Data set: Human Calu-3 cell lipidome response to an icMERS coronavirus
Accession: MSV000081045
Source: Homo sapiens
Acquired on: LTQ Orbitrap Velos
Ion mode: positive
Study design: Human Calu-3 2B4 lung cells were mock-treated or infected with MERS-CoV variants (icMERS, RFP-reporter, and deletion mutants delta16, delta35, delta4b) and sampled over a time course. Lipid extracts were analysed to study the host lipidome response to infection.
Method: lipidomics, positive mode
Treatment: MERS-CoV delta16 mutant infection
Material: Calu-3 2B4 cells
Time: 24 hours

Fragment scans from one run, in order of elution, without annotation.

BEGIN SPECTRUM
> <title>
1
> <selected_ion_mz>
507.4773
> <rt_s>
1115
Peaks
166.088:69
258.766:5
279.700:100
280.202:41
334.203:9
422.158:11
489.238:6
501.507:6
END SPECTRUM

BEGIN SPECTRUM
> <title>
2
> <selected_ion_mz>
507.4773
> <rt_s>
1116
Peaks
195.164:6
228.142:14
279.291:9
280.143:24
281.218:10
305.043:5
334.231:9
336.300:7
337.230:7
347.290:5
361.334:5
363.216:6
366.355:12
377.261:6
382.194:8
394.305:11
407.349:6
409.433:12
419.356:7
422.266:17
424.311:6
431.194:10
433.489:9
445.413:15
446.435:5
447.355:31
448.234:9
449.311:20
450.335:13
451.297:13
461.464:9
462.242:5
471.341:6
489.387:100
490.487:55
499.128:13
END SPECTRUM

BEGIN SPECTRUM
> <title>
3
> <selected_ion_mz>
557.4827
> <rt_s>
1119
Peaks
251.182:5
259.322:5
262.280:6
279.230:19
281.078:6
283.322:18
291.229:5
329.245:17
330.177:100
331.199:5
411.382:6
416.200:18
418.267:10
419.138:10
425.263:9
441.320:7
455.556:5
459.309:8
463.449:5
465.555:12
472.176:9
476.337:8
481.431:6
483.408:5
487.009:5
497.326:14
498.416:12
499.438:13
500.506:9
502.308:5
511.402:11
521.403:8
539.577:48
540.445:66
541.386:8
548.242:6
END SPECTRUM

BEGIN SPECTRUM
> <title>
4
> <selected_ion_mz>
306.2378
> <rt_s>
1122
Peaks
95.120:9
109.037:4
121.081:7
123.030:11
124.105:6
127.062:5
134.968:7
164.114:11
165.144:14
167.216:5
177.049:5
179.058:6
180.127:13
183.174:5
184.230:6
194.144:4
196.204:11
204.143:9
208.102:5
210.168:5
219.245:4
222.100:8
230.109:5
236.235:14
246.267:4
247.231:7
249.232:4
250.228:14
251.139:11
264.177:19
265.137:7
270.293:6
271.313:22
288.206:54
289.261:100
290.101:6
END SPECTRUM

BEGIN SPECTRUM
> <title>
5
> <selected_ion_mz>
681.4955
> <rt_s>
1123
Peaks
279.214:10
294.291:19
325.120:8
342.303:8
352.286:20
354.268:8
369.151:11
370.232:9
380.891:10
404.323:14
411.107:9
437.385:12
454.365:15
519.252:21
527.417:9
535.327:9
538.289:11
542.253:9
553.894:12
561.732:18
563.506:10
565.464:10
567.263:9
594.430:12
596.445:14
597.164:17
605.584:24
618.248:9
621.688:34
623.004:37
623.661:55
625.343:10
638.373:8
645.902:14
663.442:100
664.517:53
END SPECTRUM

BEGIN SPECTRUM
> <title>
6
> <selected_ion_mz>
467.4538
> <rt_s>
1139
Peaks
228.179:53
240.165:100
349.305:2
353.118:42
353.871:16
362.027:7
362.937:4
379.381:2
393.298:3
407.284:9
408.430:3
409.434:2
421.409:4
431.409:6
432.371:2
449.364:22
450.367:6
458.692:5
END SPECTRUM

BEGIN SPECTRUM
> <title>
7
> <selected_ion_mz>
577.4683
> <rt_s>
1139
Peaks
95.085:5
97.101:4
104.106:3
109.101:4
135.116:3
139.968:10
179.994:3
190.030:3
204.044:3
218.058:4
226.215:2
232.075:3
246.093:4
272.136:5
288.128:4
290.145:67
291.156:24
308.157:4
332.155:5
350.127:3
350.166:100
460.249:7
517.369:40
535.379:9
END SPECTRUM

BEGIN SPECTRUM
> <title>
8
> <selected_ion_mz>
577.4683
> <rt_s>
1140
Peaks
250.165:2
262.028:2
265.225:5
289.175:3
290.055:6
291.199:3
321.960:9
349.198:12
350.113:100
351.098:9
368.153:3
438.934:3
499.467:3
501.490:3
503.225:3
514.370:3
515.407:3
517.349:99
518.354:19
519.318:15
520.371:3
535.346:10
541.386:2
542.200:3
548.139:3
559.274:17
560.218:23
568.738:2
END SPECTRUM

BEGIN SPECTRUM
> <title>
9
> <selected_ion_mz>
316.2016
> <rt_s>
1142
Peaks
88.021:5
106.004:10
116.975:9
118.085:19
124.047:6
165.028:8
168.115:9
172.072:8
175.220:16
177.135:5
186.046:5
186.946:7
193.144:8
217.183:5
218.147:8
220.262:7
228.245:5
233.195:11
244.289:11
255.035:14
256.121:11
257.301:9
259.245:7
260.142:11
267.730:6
273.203:8
274.057:10
281.326:26
284.243:9
285.293:9
286.968:17
288.016:13
297.281:5
298.259:100
299.191:33
307.974:8
END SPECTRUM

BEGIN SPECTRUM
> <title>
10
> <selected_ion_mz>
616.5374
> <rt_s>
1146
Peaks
140.143:17
141.146:8
363.275:1
364.276:1
460.411:2
461.414:6
462.417:3
475.398:2
476.401:7
477.404:4
501.407:1
502.414:5
503.412:12
504.415:6
543.496:1
601.509:1
616.539:100
END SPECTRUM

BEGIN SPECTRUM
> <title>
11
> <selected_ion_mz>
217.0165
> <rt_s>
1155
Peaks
81.106:3
93.128:4
95.127:11
105.137:14
108.993:12
111.051:18
114.939:10
119.033:16
121.068:28
129.035:5
133.064:60
134.986:40
136.978:5
143.103:6
145.030:6
147.029:79
149.057:8
153.066:2
154.978:86
157.085:100
157.985:15
159.111:8
161.058:76
170.894:4
172.130:3
173.062:89
175.113:67
175.915:37
189.178:58
189.971:2
199.129:79
END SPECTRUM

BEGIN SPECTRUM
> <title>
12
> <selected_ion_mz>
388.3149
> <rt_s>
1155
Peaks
98.904:5
111.921:10
115.021:4
129.933:7
133.085:8
177.112:6
220.182:4
291.805:5
300.229:16
339.975:5
366.287:5
388.318:100
END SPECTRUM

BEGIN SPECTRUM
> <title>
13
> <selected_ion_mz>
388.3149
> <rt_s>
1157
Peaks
123.093:3
135.061:5
137.936:3
232.251:3
235.156:3
243.189:3
251.135:3
254.169:5
256.011:3
264.146:4
265.113:5
267.217:6
269.338:4
272.195:3
273.175:4
275.101:6
285.230:3
304.084:3
311.107:3
314.168:8
328.280:13
329.165:5
330.337:6
331.265:7
332.294:10
346.359:10
347.248:5
352.146:8
353.437:7
358.291:7
361.693:3
370.327:46
371.258:100
372.449:4
374.347:4
378.919:3
END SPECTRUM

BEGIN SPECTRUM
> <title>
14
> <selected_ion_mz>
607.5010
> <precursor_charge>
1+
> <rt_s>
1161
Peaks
172.218:4
184.048:7
228.222:3
263.305:3
265.280:4
266.241:4
293.341:5
294.266:17
295.695:3
298.272:3
304.768:3
357.135:6
392.891:5
413.280:9
463.503:4
471.356:6
489.497:4
495.413:4
504.524:5
522.226:5
523.429:10
525.486:4
526.220:3
547.506:10
548.417:5
549.361:11
550.371:4
551.402:17
555.427:3
571.671:14
572.623:4
575.597:7
589.578:100
590.657:26
591.489:13
598.940:15
END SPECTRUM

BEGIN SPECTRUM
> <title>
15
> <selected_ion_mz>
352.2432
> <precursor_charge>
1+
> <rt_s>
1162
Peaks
137.136:2
164.149:4
165.107:7
193.113:9
194.084:14
210.133:6
212.255:3
229.173:2
239.227:2
270.241:4
279.256:3
292.268:4
293.278:9
294.254:3
296.248:3
306.336:12
316.380:8
317.356:15
334.341:83
335.315:100
END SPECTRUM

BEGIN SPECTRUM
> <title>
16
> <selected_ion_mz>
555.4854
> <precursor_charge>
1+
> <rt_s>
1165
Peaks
177.034:3
182.123:2
187.190:2
243.156:18
261.160:26
278.204:93
327.235:11
328.235:2
361.246:3
411.346:3
479.256:3
495.389:6
497.238:100
498.115:2
519.409:3
520.364:5
523.448:2
537.361:19
538.518:15
546.623:2
END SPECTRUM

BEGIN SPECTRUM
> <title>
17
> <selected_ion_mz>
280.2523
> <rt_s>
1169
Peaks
149.120:2
164.106:3
165.130:3
170.128:2
178.129:3
179.150:3
184.162:2
224.203:2
243.232:3
244.231:8
245.249:41
262.276:21
263.265:100
END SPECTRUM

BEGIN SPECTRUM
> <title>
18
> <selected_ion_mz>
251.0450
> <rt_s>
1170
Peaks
71.059:7
83.099:5
85.050:2
95.057:8
97.126:3
99.051:6
109.014:7
113.114:4
121.028:5
123.095:15
124.153:3
127.148:2
128.134:3
135.055:5
136.101:6
137.051:3
138.141:2
139.088:2
149.107:11
151.102:10
152.087:2
155.104:3
165.182:10
167.153:14
175.047:7
177.145:4
187.088:3
191.218:17
193.154:13
195.143:10
205.208:14
209.147:8
223.235:4
232.163:49
233.173:100
234.260:3
END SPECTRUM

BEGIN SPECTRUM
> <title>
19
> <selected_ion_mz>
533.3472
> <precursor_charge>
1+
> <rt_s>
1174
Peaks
165.197:5
191.993:6
255.133:6
337.231:6
339.305:20
347.355:10
381.225:6
389.467:6
392.346:45
399.221:7
413.327:11
421.077:9
427.422:8
432.441:5
439.452:10
445.463:12
446.777:9
447.902:20
451.328:13
457.484:5
459.360:16
460.385:5
471.490:9
473.510:43
474.496:21
475.493:23
476.701:8
477.381:30
487.203:37
488.498:11
489.566:9
497.565:23
503.027:10
515.471:100
516.404:23
524.953:51
END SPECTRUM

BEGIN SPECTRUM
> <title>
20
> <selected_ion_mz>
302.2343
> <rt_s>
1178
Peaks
274.189:2
275.166:2
285.221:2
302.237:100
END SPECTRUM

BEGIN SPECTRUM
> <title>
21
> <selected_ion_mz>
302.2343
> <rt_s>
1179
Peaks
173.061:2
179.965:3
187.168:5
189.144:2
201.136:6
220.194:3
243.240:3
257.261:4
267.208:21
274.280:3
284.269:22
285.192:100
END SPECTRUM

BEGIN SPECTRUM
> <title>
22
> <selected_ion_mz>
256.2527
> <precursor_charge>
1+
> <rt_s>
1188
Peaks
114.029:2
124.096:2
128.004:3
136.011:2
142.056:2
143.039:3
150.057:4
154.035:2
157.101:3
164.097:4
171.096:3
185.190:3
199.210:2
219.152:4
220.177:58
221.156:18
238.181:100
239.162:34
END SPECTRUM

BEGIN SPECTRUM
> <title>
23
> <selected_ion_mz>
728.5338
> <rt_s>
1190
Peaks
210.171:2
251.046:3
254.247:2
307.108:26
329.959:2
330.960:14
363.171:100
390.032:10
419.234:17
END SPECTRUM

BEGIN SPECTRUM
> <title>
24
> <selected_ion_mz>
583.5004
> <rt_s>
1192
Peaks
219.172:2
330.256:6
341.333:32
421.405:2
498.399:2
509.381:3
523.493:9
524.388:3
525.342:4
565.377:100
566.494:7
575.079:2
END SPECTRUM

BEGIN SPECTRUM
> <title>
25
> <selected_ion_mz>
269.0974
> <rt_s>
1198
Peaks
95.078:2
99.074:2
109.089:9
111.037:8
123.083:8
125.110:3
127.052:4
137.064:10
138.049:2
141.001:4
149.070:8
151.107:3
153.056:2
163.109:6
167.049:3
177.199:4
179.192:2
181.140:2
185.047:4
191.201:3
193.182:2
195.141:3
199.220:2
205.203:3
209.184:7
210.267:3
223.236:3
227.180:4
233.167:56
234.275:5
237.195:4
251.137:100
252.270:20
END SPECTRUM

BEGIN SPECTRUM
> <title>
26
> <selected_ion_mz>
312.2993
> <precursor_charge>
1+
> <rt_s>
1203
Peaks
95.048:3
97.109:3
109.119:6
110.085:4
111.120:2
123.129:5
124.106:3
137.072:3
151.116:9
152.104:11
165.161:4
170.117:3
186.073:3
192.233:4
200.102:2
209.148:4
213.236:2
234.278:3
242.236:5
250.265:2
252.223:8
255.239:3
256.255:4
266.250:3
268.268:8
270.338:6
271.152:2
276.306:22
277.263:3
284.322:100
294.228:62
295.225:16
END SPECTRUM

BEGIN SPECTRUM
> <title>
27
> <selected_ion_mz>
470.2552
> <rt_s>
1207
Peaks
216.942:100
276.222:7
277.067:4
303.155:3
343.695:2
410.306:4
412.269:2
452.360:11
453.348:5
END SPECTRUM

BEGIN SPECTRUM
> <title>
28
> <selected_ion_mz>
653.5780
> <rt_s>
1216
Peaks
220.084:3
293.294:2
369.238:2
399.670:2
400.308:6
526.843:100
527.464:3
568.394:4
593.453:5
594.521:3
595.419:2
596.425:5
597.417:18
598.409:5
617.500:2
635.560:8
636.476:7
END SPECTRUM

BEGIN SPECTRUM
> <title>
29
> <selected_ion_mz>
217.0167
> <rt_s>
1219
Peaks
81.093:2
89.045:7
95.131:7
100.936:3
105.098:4
109.097:2
111.034:4
118.992:8
123.125:6
129.009:6
133.126:8
135.104:6
140.067:6
143.145:3
147.014:40
155.011:42
157.040:58
161.118:32
171.138:4
173.097:68
175.134:33
175.972:5
187.014:3
198.210:3
199.082:100
200.131:4
201.172:3
END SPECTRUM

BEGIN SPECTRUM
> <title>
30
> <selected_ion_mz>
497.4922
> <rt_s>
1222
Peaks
104.107:44
105.110:12
109.125:4
128.954:6
184.073:100
185.076:30
203.139:17
204.141:7
206.824:4
224.231:5
242.944:21
243.253:9
243.941:7
244.252:5
244.941:28
250.275:4
284.191:5
314.278:6
330.957:5
336.019:6
337.024:7
364.020:14
365.022:13
441.217:13
449.978:5
479.345:5
END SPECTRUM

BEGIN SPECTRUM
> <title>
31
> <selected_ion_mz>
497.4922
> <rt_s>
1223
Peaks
104.031:3
184.071:5
184.976:6
203.108:3
220.210:2
221.175:3
238.208:3
242.179:38
243.170:55
244.148:36
254.203:57
255.204:100
256.187:63
366.117:2
409.383:2
412.211:2
423.360:3
435.348:2
436.196:2
437.309:9
439.309:4
440.321:3
441.259:11
461.480:4
465.366:5
479.348:50
480.390:14
488.466:2
END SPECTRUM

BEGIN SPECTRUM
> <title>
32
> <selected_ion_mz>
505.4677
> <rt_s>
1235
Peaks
264.178:100
445.451:3
446.312:4
447.349:4
487.359:12
488.373:13
END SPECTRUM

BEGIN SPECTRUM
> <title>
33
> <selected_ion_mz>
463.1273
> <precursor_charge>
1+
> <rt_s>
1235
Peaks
109.101:86
114.083:55
121.101:59
128.952:73
134.158:60
158.960:65
174.148:63
181.217:60
193.015:100
262.881:55
296.849:58
364.937:58
371.847:55
405.335:70
413.702:55
434.491:55
442.338:65
444.395:68
END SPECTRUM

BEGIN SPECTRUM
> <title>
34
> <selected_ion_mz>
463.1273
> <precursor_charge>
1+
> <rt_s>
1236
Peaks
132.978:4
192.913:14
209.037:4
239.150:7
255.161:14
291.233:4
297.092:9
308.349:4
313.247:6
318.277:4
319.200:4
321.385:5
333.265:8
335.286:3
347.330:7
357.390:3
361.428:8
373.239:5
375.376:9
378.154:10
389.346:6
391.212:14
399.377:5
401.234:15
403.235:29
405.352:16
407.212:9
417.381:5
419.353:12
420.282:8
421.271:3
427.395:11
444.399:22
445.346:100
446.144:35
454.779:4
END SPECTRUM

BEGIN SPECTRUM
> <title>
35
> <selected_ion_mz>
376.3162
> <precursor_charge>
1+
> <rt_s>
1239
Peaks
222.962:1
233.139:1
279.129:1
292.231:1
293.176:1
302.223:2
316.168:12
317.270:1
318.191:1
320.102:1
321.017:22
330.326:1
340.305:1
358.202:4
359.234:2
360.176:1
376.311:100
END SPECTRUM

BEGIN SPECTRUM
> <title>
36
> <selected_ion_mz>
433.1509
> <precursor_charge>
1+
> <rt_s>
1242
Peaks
158.992:3
215.102:10
223.025:7
244.994:9
271.203:9
279.118:31
321.065:26
335.208:73
377.096:100
END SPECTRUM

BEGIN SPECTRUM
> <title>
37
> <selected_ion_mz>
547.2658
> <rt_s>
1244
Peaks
195.102:4
220.995:6
256.200:3
267.204:3
283.172:3
291.959:4
293.246:17
306.256:6
310.251:4
318.288:5
399.263:4
404.343:3
407.349:3
419.924:4
426.993:7
433.326:3
434.358:4
459.540:13
462.255:7
465.332:8
485.465:6
486.793:14
489.199:16
490.431:32
491.284:100
503.207:16
511.519:3
512.578:5
515.465:4
525.295:3
528.539:10
529.445:76
530.408:46
531.040:5
533.836:3
538.707:10
END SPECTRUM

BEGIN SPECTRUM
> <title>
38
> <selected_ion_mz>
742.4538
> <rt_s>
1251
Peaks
184.085:12
221.098:12
287.129:13
303.199:13
351.376:15
373.286:13
460.383:16
489.309:34
506.435:24
561.405:14
565.354:17
626.527:18
627.507:18
629.534:20
645.306:12
648.307:14
654.251:15
657.251:56
658.377:29
660.675:20
666.567:24
668.518:13
679.213:17
682.324:33
683.661:44
684.432:23
685.285:18
686.577:16
698.367:29
699.192:16
706.784:21
707.625:15
712.143:12
723.206:13
724.740:100
725.689:29
END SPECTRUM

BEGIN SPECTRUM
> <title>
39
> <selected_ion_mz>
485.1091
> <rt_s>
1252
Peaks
133.088:5
242.192:84
243.185:100
244.156:20
351.216:2
352.343:2
359.259:3
400.189:3
424.300:4
425.296:4
427.067:3
429.296:2
441.212:2
466.360:5
467.418:18
468.312:5
END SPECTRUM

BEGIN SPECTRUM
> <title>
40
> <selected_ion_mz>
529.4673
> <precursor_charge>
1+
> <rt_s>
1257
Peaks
164.014:9
250.138:6
276.230:13
283.242:6
341.340:11
354.256:6
367.367:7
389.361:20
399.266:6
402.478:7
407.489:6
408.933:6
413.255:7
417.356:6
423.342:7
427.468:8
441.331:7
444.473:23
445.325:9
447.279:8
451.437:7
453.133:7
455.430:7
469.359:22
471.322:26
472.385:22
473.240:30
483.521:11
484.427:18
485.383:11
486.587:10
487.334:100
493.185:15
511.444:95
512.356:97
513.886:7
END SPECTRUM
